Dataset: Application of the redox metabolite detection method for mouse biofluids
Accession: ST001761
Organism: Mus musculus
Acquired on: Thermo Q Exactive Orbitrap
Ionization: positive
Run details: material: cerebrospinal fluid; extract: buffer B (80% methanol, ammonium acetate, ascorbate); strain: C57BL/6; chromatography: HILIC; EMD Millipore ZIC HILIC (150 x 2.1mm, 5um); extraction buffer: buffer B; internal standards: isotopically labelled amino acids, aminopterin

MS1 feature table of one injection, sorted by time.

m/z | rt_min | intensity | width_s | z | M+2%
186.067 | 8.81 | 6.7e4 | 18 | - | -
157.074 | 8.81 | 5.6e4 | 21 | - | -
165.081 | 8.81 | 5.0e4 | 24 | - | -
296.020 | 8.81 | 3.6e4 | 26 | - | -
262.034 | 8.81 | 3.3e4 | 11 | - | -
186.073 | 8.81 | 3.1e4 | 11 | - | -
222.005 | 8.81 | 3.1e4 | 26 | - | -
209.052 | 8.81 | 3.0e4 | 8 | - | -
125.096 | 8.81 | 2.8e4 | 47 | - | -
445.119 | 8.81 | 2.6e4 | 14 | - | -
183.138 | 8.81 | 2.4e4 | 20 | - | -
142.086 | 8.81 | 2.0e4 | 6 | - | -
163.112 | 8.81 | 1.5e4 | 11 | - | -
165.001 | 8.83 | 8.1e4 | 35 | - | -
132.066 | 8.83 | 7.1e4 | 9 | - | -
143.019 | 8.83 | 5.4e4 | 26 | - | -
203.223 | 8.83 | 4.8e4 | 47 | - | -
206.027 | 8.83 | 3.8e4 | 14 | - | -
143.040 | 8.83 | 2.8e4 | 44 | - | -
123.080 | 8.83 | 2.6e4 | 27 | - | -
441.297 | 8.83 | 2.5e4 | 21 | - | -
184.045 | 8.86 | 9.4e4 | 18 | - | -
399.080 | 8.86 | 5.7e4 | 18 | - | -
216.066 | 8.86 | 5.0e4 | 32 | - | -
413.083 | 8.86 | 3.6e4 | 23 | - | -
290.075 | 8.86 | 3.3e4 | 11 | - | -
333.086 | 8.86 | 3.3e4 | 20 | - | -
499.205 | 8.86 | 3.3e4 | 24 | - | -
279.038 | 8.86 | 3.0e4 | 23 | - | -
202.068 | 8.88 | 8.0e4 | 33 | - | -
213.048 | 8.88 | 7.7e4 | 20 | - | -
214.032 | 8.88 | 7.0e4 | 36 | - | -
193.095 | 8.88 | 6.6e4 | 29 | - | -
117.076 | 8.88 | 3.8e4 | 18 | - | -
343.164 | 8.88 | 3.3e4 | 14 | - | -
170.032 | 8.88 | 3.0e4 | 9 | - | -
196.105 | 8.88 | 2.7e4 | 12 | - | -
537.355 | 8.88 | 2.4e4 | 42 | - | -
232.042 | 8.91 | 7.9e4 | 33 | - | -
557.246 | 8.91 | 7.2e4 | 36 | - | -
549.412 | 8.91 | 5.4e4 | 36 | - | -
106.086 | 8.91 | 5.3e4 | 44 | - | -
221.063 | 8.91 | 4.9e4 | 30 | - | -
425.287 | 8.91 | 4.7e4 | 36 | - | -
457.157 | 8.91 | 4.4e4 | 36 | - | -
522.384 | 8.91 | 4.4e4 | 36 | - | -
240.096 | 8.91 | 4.0e4 | 44 | - | -
404.235 | 8.91 | 3.5e4 | 42 | - | -
145.049 | 8.91 | 3.4e4 | 32 | - | -
186.983 | 8.91 | 3.4e4 | 29 | - | -
191.066 | 8.91 | 3.4e4 | 15 | - | -
173.154 | 8.91 | 3.0e4 | 114 | - | -
621.438 | 8.91 | 2.8e4 | 9 | - | -
132.035 | 8.94 | 8.0e4 | 11 | - | -
140.002 | 8.94 | 8.0e4 | 33 | - | -
124.024 | 8.94 | 7.2e4 | 29 | - | -
263.146 | 8.94 | 5.5e4 | 11 | - | -
335.094 | 8.94 | 5.1e4 | 23 | - | -
413.265 | 8.94 | 4.4e4 | 38 | - | -
339.059 | 8.94 | 4.2e4 | 29 | - | -
167.092 | 8.94 | 4.2e4 | 23 | - | -
203.040 | 8.94 | 4.0e4 | 23 | - | -
177.054 | 8.94 | 3.7e4 | 29 | - | -
101.060 | 8.94 | 3.4e4 | 325 | - | -
298.346 | 8.94 | 3.4e4 | 74 | - | -
120.044 | 8.94 | 2.9e4 | 9 | - | -
180.110 | 8.94 | 2.9e4 | 39 | - | -
464.144 | 8.94 | 2.8e4 | 27 | - | -
156.149 | 8.94 | 2.6e4 | 18 | - | -
434.027 | 8.96 | 5.4e4 | 17 | - | -
219.017 | 8.96 | 4.7e4 | 26 | - | -
385.149 | 8.96 | 3.2e4 | 20 | - | -
126.055 | 8.96 | 3.1e4 | 12 | - | -
206.067 | 8.96 | 3.1e4 | 188 | - | -
317.149 | 8.96 | 3.1e4 | 42 | - | -
72.056 | 8.96 | 2.7e4 | 11 | - | -
254.994 | 8.96 | 2.5e4 | 18 | - | -
86.060 | 8.99 | 6.5e4 | 65 | - | -
469.078 | 8.99 | 6.3e4 | 9 | - | -
101.107 | 8.99 | 6.1e4 | 57 | - | -
181.028 | 8.99 | 5.6e4 | 38 | - | -
150.027 | 8.99 | 4.8e4 | 62 | - | -
280.104 | 8.99 | 3.4e4 | 86 | - | -
197.153 | 8.99 | 3.3e4 | 48 | - | -
221.003 | 8.99 | 3.3e4 | 20 | - | -
226.159 | 8.99 | 3.2e4 | 60 | - | -
158.996 | 8.99 | 3.1e4 | 21 | - | -
463.987 | 8.99 | 2.8e4 | 6 | - | -
98.984 | 9.01 | 6.3e4 | 27 | - | -
132.037 | 9.01 | 6.0e4 | 15 | - | -
301.074 | 9.01 | 5.3e4 | 38 | - | -
166.107 | 9.01 | 4.7e4 | 11 | - | -
98.975 | 9.01 | 4.1e4 | 32 | - | -
444.404 | 9.01 | 3.4e4 | 15 | - | -
127.087 | 9.01 | 3.2e4 | 20 | - | -
178.035 | 9.01 | 2.5e4 | 6 | - | -
146.165 | 9.01 | 2.2e4 | 20 | - | -
253.964 | 9.04 | 9.3e4 | 29 | - | -
586.092 | 9.04 | 8.6e4 | 14 | - | -
494.078 | 9.04 | 6.3e4 | 12 | - | -
144.065 | 9.04 | 5.9e4 | 41 | - | -
323.000 | 9.04 | 5.7e4 | 15 | - | -
187.993 | 9.04 | 4.9e4 | 15 | - | -
348.069 | 9.04 | 4.2e4 | 14 | - | -
412.033 | 9.04 | 3.9e4 | 21 | - | -
170.117 | 9.04 | 2.4e4 | 20 | - | -
414.177 | 9.06 | 4.2e4 | 21 | - | -
138.055 | 9.06 | 3.3e4 | 23 | - | -
253.179 | 9.06 | 3.3e4 | 106 | - | -
665.464 | 9.06 | 3.1e4 | 15 | - | -
131.086 | 9.06 | 2.8e4 | 71 | - | -
127.075 | 9.06 | 2.6e4 | 9 | - | -
615.021 | 9.09 | 8.1e4 | 13 | - | -
614.482 | 9.09 | 4.7e4 | 42 | - | -
460.007 | 9.09 | 4.6e4 | 9 | - | -
169.122 | 9.09 | 4.2e4 | 138 | - | -
247.956 | 9.09 | 4.1e4 | 21 | - | -
225.196 | 9.09 | 3.8e4 | 151 | - | -
344.032 | 9.09 | 3.7e4 | 15 | - | -
477.397 | 9.09 | 3.4e4 | 59 | - | -
378.979 | 9.09 | 3.2e4 | 12 | - | -
357.107 | 9.09 | 2.9e4 | 10 | - | -
111.055 | 9.11 | 5.5e4 | 41 | - | -
200.164 | 9.11 | 5.2e4 | 193 | - | -
125.038 | 9.11 | 4.9e4 | 59 | - | -
222.112 | 9.11 | 4.8e4 | 56 | - | -
273.009 | 9.11 | 4.4e4 | 10 | - | -
432.237 | 9.11 | 3.9e4 | 50 | - | -
471.104 | 9.11 | 3.8e4 | 27 | - | -
124.040 | 9.11 | 3.8e4 | 95 | - | -
574.079 | 9.11 | 3.6e4 | 12 | - | -
143.107 | 9.11 | 3.4e4 | 196 | - | -
252.122 | 9.11 | 3.4e4 | 9 | - | -
759.217 | 9.11 | 3.3e4 | 14 | - | -
115.075 | 9.11 | 3.0e4 | 29 | - | -
143.118 | 9.11 | 2.9e4 | 65 | - | -
191.111 | 9.11 | 2.9e4 | 33 | - | -
119.045 | 9.11 | 2.6e4 | 16 | - | -
349.109 | 9.14 | 9.0e4 | 13 | - | -
292.041 | 9.14 | 6.1e4 | 22 | - | -
128.018 | 9.14 | 5.9e4 | 13 | - | -
240.142 | 9.14 | 5.7e4 | 26 | - | -
116.107 | 9.14 | 4.8e4 | 36 | - | -
577.413 | 9.14 | 4.7e4 | 23 | - | -
109.101 | 9.14 | 3.4e4 | 60 | - | -
308.018 | 9.14 | 2.9e4 | 15 | - | -
394.016 | 9.16 | 9.1e4 | 10 | - | -
526.431 | 9.16 | 6.3e4 | 114 | - | -
170.165 | 9.16 | 6.1e4 | 32 | - | -
358.979 | 9.16 | 6.0e4 | 44 | - | -
649.968 | 9.16 | 5.5e4 | 13 | - | -
417.039 | 9.16 | 5.3e4 | 68 | - | -
164.128 | 9.16 | 5.1e4 | 21 | - | -
456.950 | 9.16 | 4.1e4 | 12 | - | -
212.100 | 9.16 | 4.1e4 | 13 | - | -
112.039 | 9.16 | 4.0e4 | 24 | - | -
111.117 | 9.16 | 3.5e4 | 18 | - | -
294.060 | 9.16 | 3.4e4 | 12 | - | -
103.131 | 9.16 | 3.4e4 | 77 | - | -
628.549 | 9.16 | 3.2e4 | 50 | - | -
125.096 | 9.16 | 3.1e4 | 12 | - | -
181.122 | 9.16 | 2.6e4 | 12 | - | -
225.053 | 9.19 | 9.5e4 | 16 | - | -
356.057 | 9.19 | 8.8e4 | 13 | - | -
251.046 | 9.19 | 4.9e4 | 42 | - | -
293.145 | 9.19 | 4.4e4 | 6 | - | -
400.305 | 9.19 | 4.0e4 | 66 | - | -
122.096 | 9.19 | 3.7e4 | 66 | - | -
518.432 | 9.19 | 3.6e4 | 68 | - | -
612.180 | 9.19 | 3.4e4 | 21 | - | -
203.143 | 9.19 | 3.2e4 | 10 | - | -
333.299 | 9.19 | 3.0e4 | 10 | - | -
279.180 | 9.19 | 2.7e4 | 16 | - | -
336.105 | 9.19 | 2.7e4 | 36 | - | -
167.154 | 9.21 | 9.4e4 | 111 | - | -
316.054 | 9.21 | 8.2e4 | 12 | - | -
562.066 | 9.21 | 5.2e4 | 7 | - | -
72.081 | 9.21 | 5.1e4 | 120 | - | -
252.159 | 9.21 | 4.4e4 | 135 | - | -
74.079 | 9.21 | 3.3e4 | 64 | - | -
138.091 | 9.21 | 3.1e4 | 94 | - | -
130.011 | 9.24 | 9.1e4 | 10 | - | -
74.099 | 9.24 | 7.2e4 | 12 | - | -
521.125 | 9.24 | 6.5e4 | 13 | - | -
394.352 | 9.24 | 6.2e4 | 27 | - | -
457.157 | 9.24 | 5.6e4 | 17 | - | -
499.143 | 9.24 | 5.1e4 | 9 | - | -
166.107 | 9.24 | 4.9e4 | 41 | - | -
172.097 | 9.24 | 4.0e4 | 35 | - | -
340.267 | 9.24 | 3.8e4 | 57 | - | -
151.051 | 9.24 | 3.6e4 | 10 | - | -
309.227 | 9.24 | 3.5e4 | 75 | - | -
238.180 | 9.24 | 3.4e4 | 93 | - | -
85.028 | 9.24 | 3.2e4 | 18 | - | -
400.021 | 9.24 | 3.1e4 | 10 | - | -
425.363 | 9.24 | 2.9e4 | 12 | - | -
99.055 | 9.24 | 2.9e4 | 35 | - | -
278.268 | 9.24 | 2.7e4 | 56 | - | -
85.052 | 9.24 | 2.5e4 | 9 | - | -
159.065 | 9.24 | 2.3e4 | 23 | - | -
170.056 | 9.26 | 8.2e4 | 10 | - | -
250.086 | 9.26 | 8.0e4 | 256 | - | -
87.092 | 9.26 | 6.2e4 | 57 | - | -
327.078 | 9.26 | 6.1e4 | 92 | - | -
154.134 | 9.26 | 5.9e4 | 41 | - | -
477.161 | 9.26 | 5.1e4 | 9 | - | -
557.246 | 9.26 | 4.9e4 | 88 | - | -
147.056 | 9.26 | 4.9e4 | 10 | - | -
160.181 | 9.26 | 4.7e4 | 91 | - | -
135.080 | 9.26 | 4.6e4 | 134 | - | -
184.108 | 9.26 | 4.1e4 | 30 | - | -
332.005 | 9.26 | 3.9e4 | 29 | - | -
173.201 | 9.26 | 3.4e4 | 74 | - | -
289.273 | 9.26 | 3.3e4 | 16 | - | -
332.999 | 9.26 | 3.3e4 | 15 | - | -
445.119 | 9.26 | 3.1e4 | 18 | - | -
158.118 | 9.26 | 3.0e4 | 60 | - | -
355.284 | 9.26 | 2.9e4 | 20 | - | -
277.179 | 9.26 | 2.8e4 | 100 | - | -
155.118 | 9.28 | 8.2e4 | 24 | - | -
117.139 | 9.28 | 7.6e4 | 35 | - | -
505.147 | 9.28 | 7.4e4 | 9 | - | -
374.062 | 9.28 | 6.7e4 | 65 | - | -
140.126 | 9.28 | 6.5e4 | 83 | - | -
193.058 | 9.28 | 5.6e4 | 9 | - | -
167.022 | 9.28 | 5.5e4 | 10 | - | -
75.093 | 9.28 | 5.1e4 | 74 | - | -
267.076 | 9.28 | 5.1e4 | 15 | - | -
335.094 | 9.28 | 4.4e4 | 7 | - | -
154.100 | 9.28 | 4.0e4 | 10 | - | -
127.087 | 9.28 | 3.9e4 | 27 | - | -
226.097 | 9.28 | 3.9e4 | 9 | - | -
107.070 | 9.28 | 3.6e4 | 44 | - | -
685.202 | 9.28 | 3.2e4 | 16 | - | -
88.112 | 9.28 | 3.2e4 | 32 | - | -
384.252 | 9.28 | 3.0e4 | 21 | - | -
203.034 | 9.28 | 2.7e4 | 11 | - | -
364.121 | 9.31 | 7.6e4 | 12 | - | -
178.058 | 9.31 | 5.7e4 | 9 | - | -
366.108 | 9.31 | 5.6e4 | 21 | - | -
118.065 | 9.31 | 3.1e4 | 17 | - | -
126.103 | 9.31 | 3.0e4 | 35 | - | -
225.016 | 9.34 | 6.6e4 | 12 | - | -
229.235 | 9.34 | 3.3e4 | 52 | - | -
172.141 | 9.34 | 2.4e4 | 30 | - | -
546.463 | 9.34 | 2.4e4 | 20 | - | -
253.014 | 9.36 | 7.2e4 | 11 | - | -
249.030 | 9.36 | 4.6e4 | 15 | - | -
305.097 | 9.36 | 4.1e4 | 21 | - | -
190.118 | 9.36 | 3.8e4 | 15 | - | -
179.064 | 9.36 | 3.7e4 | 44 | - | -
111.055 | 9.36 | 3.1e4 | 43 | - | -
181.122 | 9.36 | 2.7e4 | 15 | - | -
125.096 | 9.36 | 2.6e4 | 58 | - | -
169.170 | 9.36 | 2.5e4 | 12 | - | -
318.986 | 9.36 | 2.3e4 | 9 | - | -
261.144 | 9.39 | 5.5e4 | 17 | - | -
174.087 | 9.39 | 4.6e4 | 15 | - | -
155.043 | 9.39 | 3.4e4 | 12 | - | -
291.252 | 9.39 | 3.1e4 | 48 | - | -
246.997 | 9.39 | 2.4e4 | 8 | - | -
115.075 | 9.41 | 2.8e4 | 43 | - | -
337.143 | 9.41 | 2.2e4 | 17 | - | -
360.149 | 9.44 | 7.0e4 | 15 | - | -
100.024 | 9.44 | 5.1e4 | 114 | - | -
234.149 | 9.44 | 2.8e4 | 36 | - | -
220.177 | 9.44 | 2.8e4 | 33 | - | -
665.465 | 9.44 | 2.5e4 | 14 | - | -
181.008 | 9.46 | 3.7e4 | 39 | - | -
126.055 | 9.46 | 2.7e4 | 26 | - | -
217.107 | 9.46 | 2.5e4 | 14 | - | -
166.134 | 9.46 | 2.2e4 | 43 | - | -
278.124 | 9.49 | 6.7e4 | 26 | - | -
256.092 | 9.49 | 6.6e4 | 14 | - | -
476.321 | 9.49 | 4.7e4 | 69 | - | -
142.134 | 9.49 | 3.7e4 | 89 | - | -
621.439 | 9.49 | 3.6e4 | 47 | - | -
301.139 | 9.49 | 3.6e4 | 17 | - | -
146.165 | 9.49 | 3.6e4 | 9 | - | -
381.079 | 9.49 | 3.4e4 | 11 | - | -
143.081 | 9.49 | 3.4e4 | 44 | - | -
244.933 | 9.49 | 3.3e4 | 57 | - | -
159.157 | 9.49 | 3.1e4 | 41 | - | -
408.368 | 9.49 | 2.9e4 | 59 | - | -
170.117 | 9.49 | 2.9e4 | 35 | - | -
126.066 | 9.49 | 2.7e4 | 9 | - | -
312.362 | 9.49 | 2.6e4 | 20 | - | -
452.394 | 9.49 | 2.4e4 | 14 | - | -
358.201 | 9.49 | 2.2e4 | 9 | - | -
229.199 | 9.49 | 1.9e4 | 11 | - | -
293.195 | 9.49 | 1.8e4 | 18 | - | -
415.042 | 9.51 | 7.6e4 | 75 | - | -
384.114 | 9.51 | 5.3e4 | 14 | - | -
364.136 | 9.51 | 4.4e4 | 29 | - | -
316.188 | 9.51 | 4.1e4 | 29 | - | -
168.946 | 9.51 | 3.8e4 | 75 | - | -
156.150 | 9.51 | 3.5e4 | 88 | - | -
198.112 | 9.51 | 3.3e4 | 279 | - | -
274.910 | 9.51 | 2.9e4 | 9 | - | -
549.412 | 9.51 | 2.9e4 | 30 | - | -
275.258 | 9.51 | 2.9e4 | 17 | - | -
220.133 | 9.51 | 2.7e4 | 47 | - | -
89.107 | 9.51 | 2.2e4 | 11 | - | -
444.404 | 9.51 | 2.0e4 | 23 | - | -
236.059 | 9.51 | 2.0e4 | 14 | - | -
239.102 | 9.51 | 1.9e4 | 11 | - | -
136.062 | 9.54 | 4.4e4 | 9 | - | -
289.273 | 9.54 | 3.0e4 | 35 | - | -
305.303 | 9.54 | 2.6e4 | 15 | - | -
493.350 | 9.56 | 5.7e4 | 72 | - | -
219.097 | 9.56 | 3.9e4 | 38 | - | -
183.138 | 9.56 | 2.4e4 | 12 | - | -
752.513 | 9.56 | 2.0e4 | 17 | - | -
333.299 | 9.56 | 1.8e4 | 15 | - | -
213.048 | 9.59 | 6.9e4 | 23 | - | -
249.096 | 9.61 | 5.7e4 | 15 | - | -
220.182 | 9.61 | 2.6e4 | 68 | - | -
509.323 | 9.61 | 2.6e4 | 20 | - | -
196.105 | 9.61 | 2.5e4 | 17 | - | -
280.162 | 9.61 | 2.4e4 | 17 | - | -
181.170 | 9.61 | 1.9e4 | 28 | - | -
174.112 | 9.61 | 1.8e4 | 8 | - | -
154.021 | 9.64 | 4.6e4 | 17 | - | -
205.971 | 9.64 | 3.4e4 | 14 | - | -
109.101 | 9.64 | 3.4e4 | 47 | - | -
214.032 | 9.64 | 3.3e4 | 32 | - | -
166.065 | 9.64 | 3.0e4 | 46 | - | -
384.253 | 9.64 | 2.6e4 | 26 | - | -
180.044 | 9.64 | 2.6e4 | 41 | - | -
128.071 | 9.64 | 2.5e4 | 27 | - | -
212.164 | 9.64 | 2.4e4 | 17 | - | -
123.080 | 9.64 | 2.4e4 | 38 | - | -
79.021 | 9.64 | 2.4e4 | 23 | - | -
229.022 | 9.64 | 2.1e4 | 15 | - | -
87.044 | 9.64 | 2.1e4 | 14 | - | -
111.117 | 9.64 | 1.9e4 | 9 | - | -
270.315 | 9.64 | 1.9e4 | 15 | - | -
656.580 | 9.64 | 1.6e4 | 14 | - | -
202.068 | 9.66 | 7.0e4 | 26 | - | -
153.071 | 9.66 | 4.1e4 | 15 | - | -
168.012 | 9.66 | 3.2e4 | 15 | - | -
168.123 | 9.66 | 3.0e4 | 26 | - | -
237.170 | 9.66 | 2.9e4 | 44 | - | -
759.220 | 9.66 | 2.8e4 | 18 | - | -
232.043 | 9.66 | 2.5e4 | 14 | - | -
89.055 | 9.66 | 2.1e4 | 8 | - | -
116.002 | 9.66 | 2.1e4 | 23 | - | -
392.167 | 9.66 | 2.0e4 | 15 | - | -
210.112 | 9.66 | 2.0e4 | 9 | - | -
110.057 | 9.69 | 9.6e4 | 18 | - | -
220.020 | 9.69 | 6.6e4 | 15 | - | -
322.909 | 9.69 | 2.9e4 | 26 | - | -
188.129 | 9.69 | 2.7e4 | 36 | - | -
317.149 | 9.69 | 2.4e4 | 23 | - | -
182.024 | 9.69 | 2.3e4 | 8 | - | -
107.065 | 9.69 | 2.3e4 | 11 | - | -
88.039 | 9.69 | 2.2e4 | 17 | - | -
201.160 | 9.69 | 2.2e4 | 30 | - | -
405.299 | 9.69 | 2.1e4 | 8 | - | -
96.044 | 9.69 | 1.8e4 | 17 | - | -
157.133 | 9.71 | 7.9e4 | 104 | - | -
189.994 | 9.71 | 4.0e4 | 12 | - | -
445.119 | 9.71 | 2.4e4 | 29 | - | -
521.381 | 9.74 | 6.2e4 | 44 | - | -
318.079 | 9.74 | 4.2e4 | 20 | - | -
146.165 | 9.74 | 3.3e4 | 36 | - | -
255.029 | 9.74 | 2.8e4 | 9 | - | -
126.066 | 9.74 | 2.4e4 | 24 | - | -
126.091 | 9.74 | 2.2e4 | 14 | - | -
185.154 | 9.74 | 2.1e4 | 9 | - | -
79.043 | 9.74 | 2.0e4 | 11 | - | -
439.220 | 9.74 | 1.9e4 | 24 | - | -
126.128 | 9.74 | 1.7e4 | 8 | - | -
499.205 | 9.74 | 1.7e4 | 11 | - | -
143.154 | 9.76 | 2.8e4 | 44 | - | -
449.293 | 9.76 | 2.6e4 | 29 | - | -
169.170 | 9.76 | 2.4e4 | 17 | - | -
249.108 | 9.76 | 2.3e4 | 8 | - | -
170.129 | 9.79 | 4.1e4 | 104 | - | -
332.005 | 9.79 | 2.5e4 | 25 | - | -
116.071 | 9.79 | 2.1e4 | 23 | - | -
98.096 | 9.79 | 1.9e4 | 20 | - | -
218.895 | 9.79 | 1.8e4 | 15 | - | -
180.110 | 9.81 | 2.8e4 | 39 | - | -
92.046 | 9.81 | 2.7e4 | 9 | - | -
224.033 | 9.81 | 2.6e4 | 9 | - | -
546.463 | 9.81 | 2.1e4 | 19 | - | -
300.201 | 9.81 | 2.0e4 | 33 | - | -
131.118 | 9.84 | 5.3e4 | 128 | - | -
125.107 | 9.84 | 3.8e4 | 121 | - | -
244.993 | 9.84 | 2.3e4 | 6 | - | -
181.122 | 9.84 | 2.0e4 | 24 | - | -
182.009 | 9.84 | 1.9e4 | 12 | - | -
156.991 | 9.84 | 1.9e4 | 12 | - | -
435.300 | 9.86 | 7.5e4 | 105 | - | -
203.223 | 9.86 | 7.5e4 | 88 | - | -
82.014 | 9.86 | 7.4e4 | 395 | - | -
150.128 | 9.86 | 5.5e4 | 133 | - | -
214.059 | 9.86 | 3.8e4 | 15 | - | -
432.237 | 9.86 | 3.5e4 | 38 | - | -
